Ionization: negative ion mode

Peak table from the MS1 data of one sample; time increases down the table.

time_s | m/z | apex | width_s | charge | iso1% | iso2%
444 | 587.355 | 5.1e0 | 5 | - | - | -
445 | 100.935 | 1.6e1 | 7 | - | - | -
445 | 162.840 | 1.3e1 | 2 | - | - | -
445 | 217.862 | 1.1e1 | 4 | - | - | -
445 | 134.982 | 1.0e1 | 4 | - | - | -
445 | 114.938 | 8.3e0 | 4 | - | - | -
445 | 174.832 | 3.0e0 | 5 | - | - | -
445 | 127.870 | 1.9e1 | 15 | - | - | -
445 | 117.928 | 1.6e1 | 2 | - | - | -
445 | 103.922 | 1.2e1 | 6 | - | - | -
446 | 153.872 | 4.6e0 | 5 | - | - | -
446 | 134.892 | 1.8e1 | 10 | - | - | -
446 | 183.017 | 1.7e1 | 3 | - | - | -
447 | 168.844 | 5.1e0 | 4 | - | - | -
447 | 197.851 | 4.1e0 | 9 | - | - | -
448 | 125.932 | 8.1e0 | 4 | - | - | -
448 | 137.005 | 3.7e1 | 9 | - | - | -
449 | 178.980 | 9.1e0 | 4 | - | - | -
449 | 146.940 | 1.6e1 | 9 | - | - | -
449 | 207.838 | 1.0e1 | 6 | - | - | -
449 | 163.867 | 6.7e0 | 3 | - | - | -
450 | 170.829 | 8.1e0 | 4 | - | - | -
450 | 117.924 | 1.5e1 | 5 | - | - | -
451 | 145.930 | 1.3e1 | 5 | - | - | -
451 | 118.995 | 5.1e0 | 4 | - | - | -
451 | 206.973 | 1.9e1 | 9 | - | - | -
451 | 329.227 | 5.1e0 | 5 | - | - | -
452 | 160.839 | 1.1e1 | 5 | - | - | -
453 | 458.152 | 2.5e1 | 9 | - | - | -
453 | 476.101 | 1.2e1 | 3 | - | - | -
455 | 205.832 | 7.1e0 | 2 | - | - | -
455 | 129.866 | 4.1e0 | 9 | - | - | -
456 | 151.885 | 3.7e0 | 3 | - | - | -
457 | 102.948 | 2.8e1 | 19 | - | - | -
457 | 119.915 | 5.1e0 | 4 | - | - | -
457 | 161.863 | 9.1e0 | 4 | - | - | -
457 | 425.093 | 5.1e0 | 2 | - | - | -
458 | 135.898 | 9.7e0 | 6 | - | - | -
458 | 122.893 | 7.1e0 | 3 | - | - | -
459 | 134.985 | 1.3e1 | 4 | - | - | -
